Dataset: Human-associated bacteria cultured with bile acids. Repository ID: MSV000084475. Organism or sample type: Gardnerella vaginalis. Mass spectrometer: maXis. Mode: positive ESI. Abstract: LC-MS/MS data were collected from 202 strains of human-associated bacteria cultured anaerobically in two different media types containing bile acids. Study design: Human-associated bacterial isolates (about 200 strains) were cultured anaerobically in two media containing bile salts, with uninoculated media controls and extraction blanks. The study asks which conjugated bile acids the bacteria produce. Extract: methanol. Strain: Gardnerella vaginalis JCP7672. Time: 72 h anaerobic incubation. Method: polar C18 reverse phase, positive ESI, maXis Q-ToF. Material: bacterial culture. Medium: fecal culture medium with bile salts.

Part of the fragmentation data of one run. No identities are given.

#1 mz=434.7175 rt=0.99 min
strong (>30%): 86.059 86.095 97.027 105.061 112.052 129.102 171.077 197.102 242.115 243.199 244.129 254.159 284.086 299.160 383.199 389.145 427.237 428.252

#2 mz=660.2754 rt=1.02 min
strong (>30%): 246.136
medium (5-30%): 97.028 133.050 200.129 210.113 211.063 218.137 228.123 247.135 264.147 340.162 378.174 379.178 642.268 643.273
weak (<5%): 86.063 171.074 312.057

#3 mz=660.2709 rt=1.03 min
strong (>30%): 246.134
medium (5-30%): 200.128 218.138 229.130 247.135 264.150 642.264
weak (<5%): 85.029 90.059 97.028 134.051 171.075 179.046 211.057 229.073 240.096 378.174 497.201

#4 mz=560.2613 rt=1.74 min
strong (>30%): 280.116
medium (5-30%): 191.087 246.118 260.136 262.108 281.118 283.094 304.025 373.036 374.444 380.019 412.165 414.208 448.674 455.501 458.141 462.120 464.229

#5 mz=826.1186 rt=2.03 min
strong (>30%): 622.027
medium (5-30%): 188.070 205.094 623.036
weak (<5%): 145.049 146.061 169.097 185.228 204.974 378.720 429.161 495.067 511.141 515.106 557.689 558.010 680.254 811.051

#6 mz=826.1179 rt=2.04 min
strong (>30%): 622.030
medium (5-30%): 188.070 205.099 623.034
weak (<5%): 132.085 146.061 159.094 189.075 254.775 393.182 540.002 624.020 670.605 679.349

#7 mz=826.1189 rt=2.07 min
strong (>30%): 188.071 622.029
medium (5-30%): 205.098 623.032
weak (<5%): 146.061 159.091 189.076 206.099 477.988 540.007 541.019 624.024

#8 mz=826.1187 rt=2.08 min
strong (>30%): 188.071 622.029
medium (5-30%): 205.098 623.033
weak (<5%): 144.081 146.062 159.094 189.074 190.073 206.102 540.010 624.040

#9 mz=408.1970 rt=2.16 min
strong (>30%): 188.073 205.098
medium (5-30%): 103.048 129.101 130.050 148.058 180.122 182.094 206.098 210.106 213.123 226.119 249.123 255.135 277.035 292.056 347.682 360.250

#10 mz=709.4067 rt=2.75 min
strong (>30%): 215.140 216.139 566.320
medium (5-30%): 86.097 101.071 199.107 231.117 292.129 316.187 453.245 470.717 538.346 567.337 615.290 620.331 638.352 639.357 663.382

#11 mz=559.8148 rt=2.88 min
strong (>30%): 86.096 185.164 213.158
medium (5-30%): 201.124 207.064 228.135 228.174 241.162 255.108 316.151 322.188 328.183 353.062 359.116 464.202 472.202 510.267 537.265

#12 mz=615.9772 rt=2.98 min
strong (>30%): 86.095 214.097 259.099 308.129 328.136 406.863 413.972 426.870 432.216 441.202 539.927 549.588 550.645 551.605 572.944 573.267 574.262 575.272

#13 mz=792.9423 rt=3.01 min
strong (>30%): 736.399 792.944
medium (5-30%): 86.098 120.079 136.075 211.148 226.117 230.121 383.243 440.255 514.209 549.984 567.312 622.026 687.858 736.896 737.386 785.464

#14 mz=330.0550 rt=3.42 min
strong (>30%): 95.084 99.987 107.049 142.032 145.101 151.083 158.912 177.005 181.095 208.004 242.887 245.110 246.106 249.860 258.113 311.078 313.080 324.069

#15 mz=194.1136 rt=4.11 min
strong (>30%): 135.044
medium (5-30%): 81.069 91.053 98.057 107.048 136.049 150.933
weak (<5%): 79.056 93.070 98.986 110.025 117.073 131.088 137.099 149.110 151.108 167.059 180.094

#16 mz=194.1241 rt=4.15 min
strong (>30%): 107.049 135.044
medium (5-30%): 90.903 90.976 92.051 105.068 108.049 111.094 112.941 116.987 117.034 121.063 127.944 149.119 150.971 174.875
weak (<5%): 150.041 188.908

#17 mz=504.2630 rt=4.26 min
strong (>30%): 504.262
medium (5-30%): 486.256
weak (<5%): 84.043 97.994 99.985 276.929 282.123 325.226 362.135 392.179 393.224 407.020 412.004 419.867 422.237 429.232 442.261 468.238

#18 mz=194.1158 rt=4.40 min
strong (>30%): 107.049 135.044
medium (5-30%): 77.028 82.936 90.904 92.057 108.051 118.921 132.924 136.046 136.928 138.132 149.111 151.997 170.001 186.934 188.922 194.112

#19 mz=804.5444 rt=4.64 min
strong (>30%): 804.536
medium (5-30%): 128.956 183.117 214.983 227.064 301.012 325.139 360.926 377.207 379.101 416.831 480.265 511.105 639.112 682.624 702.352 721.952 799.954

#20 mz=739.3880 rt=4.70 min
strong (>30%): 739.381
medium (5-30%): 133.983 211.056 339.938 369.174 370.100 386.894 405.179 424.862 488.981 505.748 522.168 522.656 598.190 631.854 638.792 642.146 691.035

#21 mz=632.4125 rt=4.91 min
strong (>30%): 355.264 465.253
medium (5-30%): 356.267 373.274 374.277 431.280 447.243 466.256 483.266
weak (<5%): 213.166 245.157 337.253 357.271 410.258 428.265 428.771 432.278 448.248

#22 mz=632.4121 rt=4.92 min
strong (>30%): 355.264
medium (5-30%): 356.267 357.270 373.274 374.281 431.280 447.243 448.244 465.252 466.259 483.261
weak (<5%): 245.155 313.218 410.255 429.240 432.279 437.266 484.261

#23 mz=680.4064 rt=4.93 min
strong (>30%): 355.264 356.266 373.278
medium (5-30%): 337.250 374.277 410.265 419.765 431.292 447.245 465.186 465.251 466.257 546.221 623.411 632.412 632.920 633.394 651.898

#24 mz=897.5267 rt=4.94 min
strong (>30%): 489.238 491.235
medium (5-30%): 355.268 431.281 432.279 453.262 490.240 492.237 855.536
weak (<5%): 373.271 465.262 483.260 545.218 651.377 651.890 673.872 675.325 856.573

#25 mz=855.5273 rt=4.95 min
strong (>30%): 447.242 465.251 855.529
medium (5-30%): 183.156 355.260 373.288 427.192 431.277 448.243 466.248 467.256 483.264 484.266 651.384 743.419
weak (<5%): 409.177 450.347 453.253

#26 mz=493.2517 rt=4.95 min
strong (>30%): 431.274 447.238 448.244 465.249 483.262
medium (5-30%): 82.945 95.087 327.193 393.217 400.130 411.208 412.224 429.216 430.246 432.278 449.256 453.243 466.260

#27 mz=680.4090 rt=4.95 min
strong (>30%): 355.263 356.267 373.273
medium (5-30%): 319.242 374.283 428.770 431.279 437.270 438.280 447.242 456.248 465.261 466.247 545.214 614.395 632.914 651.888
weak (<5%): 308.925

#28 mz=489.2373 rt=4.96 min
strong (>30%): 431.278 447.238 453.258 465.254
medium (5-30%): 80.948 83.059 179.040 338.253 355.259 411.225 429.231 432.284 433.235 456.247 456.269 466.253 477.263 483.264

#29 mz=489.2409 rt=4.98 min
strong (>30%): 447.242 465.250
medium (5-30%): 80.949 109.100 135.119 237.165 342.013 411.240 429.242 431.279 432.433 435.250 451.249 453.254 454.269 466.257 467.264 469.238

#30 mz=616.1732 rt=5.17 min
strong (>30%): 265.941 279.159 279.945 291.933 298.974 361.258 367.085 393.654 428.888 436.415 476.003 477.994 494.898 505.497 539.994 555.259 557.181 616.180

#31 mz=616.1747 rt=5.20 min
strong (>30%): 262.123 352.025 358.865 393.967 455.999 477.991 489.227 540.007 557.154 558.033 614.197 616.183
medium (5-30%): 168.078 272.139 339.831 370.882 434.977 463.194

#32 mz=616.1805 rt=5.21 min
strong (>30%): 161.986 393.979 540.010 557.162
medium (5-30%): 137.099 179.927 331.004 331.952 349.149 380.975 410.182 415.978 437.998 439.799 446.975 470.861 558.022 593.496

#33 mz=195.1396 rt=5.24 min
strong (>30%): 107.050 135.044
medium (5-30%): 84.959 91.053 98.978 107.085 108.054 110.977 113.913 113.935 126.090 134.058 147.916 150.041 154.071 169.094 181.986 187.950

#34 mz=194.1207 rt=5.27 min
strong (>30%): 107.051 135.045
medium (5-30%): 79.056 84.959 85.946 90.904 97.994 108.080 134.943 136.044 136.931 141.962 147.119 154.020 162.080 169.953 188.926 194.123

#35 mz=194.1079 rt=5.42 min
strong (>30%): 107.047 135.045
medium (5-30%): 79.053 81.956 84.953 124.110 136.044 137.132 150.896 150.935 151.005 152.950 154.942 163.042 165.903 178.133 190.958 192.145

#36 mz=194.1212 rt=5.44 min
strong (>30%): 107.050 135.044
medium (5-30%): 131.930 136.047 136.926 139.005 154.941 168.923 170.919 188.927
weak (<5%): 88.968 110.915 131.005

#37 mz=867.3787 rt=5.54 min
strong (>30%): 453.168
medium (5-30%): 227.102 277.099 454.171 455.174 547.133 607.085 622.033 654.340 728.578 798.604
weak (<5%): 130.996 271.140 296.178 437.196 452.272 497.528 504.157

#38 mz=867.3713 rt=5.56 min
strong (>30%): 453.168
medium (5-30%): 84.042 226.064 280.920 364.818 437.193 439.832 453.078 454.172 456.160 518.858 540.304 609.046 616.942 664.674 708.993 824.477 827.004

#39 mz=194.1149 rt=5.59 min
strong (>30%): 135.044
medium (5-30%): 107.051 108.052 117.935 136.934 138.944 154.020 161.946 170.914 194.113
weak (<5%): 95.041 97.990

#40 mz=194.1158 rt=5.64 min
strong (>30%): 107.049 135.045
medium (5-30%): 97.990 108.045 110.976 115.053 118.920 121.027 126.967 133.104 136.046 141.950 155.975 170.913 171.916 172.913 186.940 194.117

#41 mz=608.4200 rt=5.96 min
strong (>30%): 357.279 358.283 449.259
medium (5-30%): 431.246 432.250 450.263 467.268 468.274
weak (<5%): 147.115 215.180 221.152 247.169 275.204 321.258 339.269 359.290 412.274 413.234

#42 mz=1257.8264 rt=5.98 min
strong (>30%): 473.240 475.238
medium (5-30%): 474.246 476.240 865.533
weak (<5%): 415.282 416.292 437.268 670.391 829.555 830.565 850.981 866.524 867.535 868.535

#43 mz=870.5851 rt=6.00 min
strong (>30%): 337.273 338.277 460.282 478.294
medium (5-30%): 155.013 306.280 357.276 431.238 437.267 438.267 461.280 473.236 474.243 475.236 479.291 480.304 618.399 839.516

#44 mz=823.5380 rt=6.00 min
strong (>30%): 823.536
medium (5-30%): 357.280 411.192 431.261 432.274 437.194 449.262 467.264 600.387 627.383 627.903 628.387
weak (<5%): 339.269 403.033 415.212 450.272 465.252 631.395

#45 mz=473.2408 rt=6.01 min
strong (>30%): 80.947 415.283 449.259
medium (5-30%): 82.942 104.106 156.982 267.172 357.692 395.218 413.236 416.277 431.250 432.248 437.254 438.274 439.285 455.198 467.275

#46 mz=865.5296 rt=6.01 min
strong (>30%): 473.241
medium (5-30%): 80.946 337.275 357.282 367.030 431.244 437.267 460.302 474.245 475.249 475.787 476.206 476.238 478.273 636.326 647.338 816.994 826.545

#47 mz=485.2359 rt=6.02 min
strong (>30%): 411.192 437.265
medium (5-30%): 109.104 223.172 295.043 310.123 315.981 395.022 407.186 409.210 412.192 428.186 429.215 431.237 438.271 439.273 446.213 467.269

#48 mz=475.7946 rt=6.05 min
strong (>30%): 80.945 104.106 240.098 280.151 289.156 337.208 337.277 431.246 432.248 450.260 467.266 473.198
medium (5-30%): 184.068 355.216 413.244 437.268 438.270 449.255

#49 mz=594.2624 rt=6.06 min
strong (>30%): 104.107
medium (5-30%): 86.095 166.049 200.184 203.064 223.960 257.993 288.704 295.944 306.874 338.233 380.190 489.665 495.782 498.240 558.289 578.209 578.280

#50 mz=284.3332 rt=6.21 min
strong (>30%): 284.329
medium (5-30%): 123.078 146.095 159.115 169.903 173.126 184.072 184.929 198.102 210.921 218.870 222.101 226.917 227.097
weak (<5%): 240.144

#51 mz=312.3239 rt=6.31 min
strong (>30%): 312.327
medium (5-30%): 88.076 89.079 93.069 102.089 109.100 113.962 123.122 145.104 149.129 154.122 183.140 184.995 205.894 218.868 261.138 296.344 297.232

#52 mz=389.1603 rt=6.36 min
strong (>30%): 211.025 229.038 247.046 248.049 287.056 305.068 323.077
medium (5-30%): 90.976 91.055 154.081 200.999 229.065 230.040 249.043 271.080 288.059 289.033 307.052

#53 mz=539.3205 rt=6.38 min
strong (>30%): 539.320
medium (5-30%): 123.118 283.264 340.320
weak (<5%): 81.068 84.078 88.004 104.106 142.936 172.010 184.084 197.086 223.020 241.157 265.905 284.268 366.340 485.270

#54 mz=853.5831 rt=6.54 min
strong (>30%): 670.604 853.583
medium (5-30%): 135.976 146.984 200.949 389.170 427.814 518.331 551.825 556.748 572.005 671.617 684.981 699.031 713.841 794.609 826.984 851.602

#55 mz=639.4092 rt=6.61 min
strong (>30%): 639.404
medium (5-30%): 95.082 144.064 163.033 184.074 246.065 262.997 276.160 302.250 343.131 400.277 511.243 520.349 554.278 567.346 585.274 637.102 637.170

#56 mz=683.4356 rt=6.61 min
strong (>30%): 683.433
medium (5-30%): 119.958 132.990 156.064 190.901 208.999 209.026 253.217 286.973 343.226 355.267 399.008 433.284 445.315 463.266 470.233 546.359 559.946

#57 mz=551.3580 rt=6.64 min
strong (>30%): 184.071 264.270 551.360
medium (5-30%): 80.948 162.915 190.131 209.192 215.141 227.043 278.283 285.010 295.190 418.731 448.190 489.293 520.336 548.283 548.509

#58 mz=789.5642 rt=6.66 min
strong (>30%): 184.073 789.569
medium (5-30%): 98.989 186.076
weak (<5%): 86.095 95.085 121.066 229.144 300.812 302.836 313.005 335.258 344.226 433.276 519.230 537.208 548.247 697.305

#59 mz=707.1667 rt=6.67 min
strong (>30%): 707.171
medium (5-30%): 128.955 141.018 166.085 179.101 184.074 195.002 195.098 227.122 355.078 382.729 407.285 411.096 437.273 445.162 478.370 505.192 704.983

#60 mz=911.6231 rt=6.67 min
strong (>30%): 911.630
medium (5-30%): 80.947 90.979 181.121 257.048 284.833 344.228 369.013 386.899 411.879 423.030 436.175 511.202 537.237 587.111 598.560 601.273 783.375

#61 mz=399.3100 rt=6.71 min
strong (>30%): 399.306
medium (5-30%): 76.931 91.054 111.059 131.007 133.099 159.022 179.985 192.984 201.023 212.922 298.281 300.279 333.949 343.153 348.987 359.214 397.291

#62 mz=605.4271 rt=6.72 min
strong (>30%): 605.426
medium (5-30%): 110.922 133.087 158.960 161.019 164.931 184.078 200.950 239.127 265.278 267.191 343.231 346.998 371.158 371.234 382.298 417.050 603.402

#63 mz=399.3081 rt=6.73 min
strong (>30%): 399.308
medium (5-30%): 86.098 98.973 109.100 114.090 116.973 147.044 147.082 159.028 185.021 215.145 219.995 264.271 298.276 321.327 343.192 373.792 396.183

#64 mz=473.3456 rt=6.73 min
strong (>30%): 473.347
medium (5-30%): 124.012 137.016 231.255 251.046 252.047 307.107 363.169 471.328
weak (<5%): 94.068 162.037 200.953 213.056 233.902 251.988 308.160 340.838 346.789

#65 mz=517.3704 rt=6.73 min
strong (>30%): 517.371
medium (5-30%): 104.103 120.084 146.983 184.074 202.083 222.974 225.050 233.083 252.026 255.108 264.270 277.153 279.016 307.113 364.164 488.345 514.524

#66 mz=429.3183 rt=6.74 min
strong (>30%): 429.318
medium (5-30%): 86.061 88.037 167.139 169.031 180.894 182.894 187.913 210.996 255.211 266.094 286.225 344.218 349.294 373.092 409.115
weak (<5%): 80.946 274.181

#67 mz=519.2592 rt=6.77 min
strong (>30%): 264.274 519.261
medium (5-30%): 81.068 104.106 162.904 184.073 250.176 253.273 253.850 258.130 283.283 293.281 307.105 317.206 319.197 517.331 517.377 517.425

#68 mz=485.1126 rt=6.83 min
strong (>30%): 485.117
medium (5-30%): 83.060 88.110 91.052 129.089 148.938 157.029 158.961 215.068 223.074 226.952 260.063 286.157 306.925 308.817 348.302 443.962 482.250

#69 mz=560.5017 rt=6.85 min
strong (>30%): 560.500
medium (5-30%): 82.942 126.966 140.067 149.063 202.013 226.960 237.989 267.127 280.916 291.166 297.300 360.974 391.282 424.284 501.275 520.388 543.487

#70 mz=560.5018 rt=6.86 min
strong (>30%): 560.506
medium (5-30%): 80.946 184.889 189.128 190.902 251.990 311.318 311.836 313.159 318.972 367.232 379.182 398.273 461.281 519.277 524.920 558.469 558.505

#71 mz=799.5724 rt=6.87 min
strong (>30%): 184.074 355.265 356.267
medium (5-30%): 125.001 273.185 337.253 357.272 373.273 709.516 727.524
weak (<5%): 189.170 237.161 245.157 320.866 388.850 415.790 457.041 711.519

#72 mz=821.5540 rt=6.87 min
strong (>30%): 184.074 821.557
medium (5-30%): 185.078
weak (<5%): 140.070 143.108 268.973 282.276 299.055 308.810 314.946 318.304 425.184 508.026 638.613 639.612 651.365 698.212 765.637

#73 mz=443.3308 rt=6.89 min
strong (>30%): 443.333
medium (5-30%): 90.977 128.953 158.960 173.007 180.920 184.889 185.128 195.095 211.207 221.115 236.201 247.165 277.137 277.257 294.118 305.066 441.336

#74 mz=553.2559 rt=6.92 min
strong (>30%): 553.259
medium (5-30%): 161.010 161.093 178.927 201.954 211.019 264.268 269.138 311.290 365.148 397.010 419.176 438.267 550.624 550.815 551.634
weak (<5%): 80.947 90.975
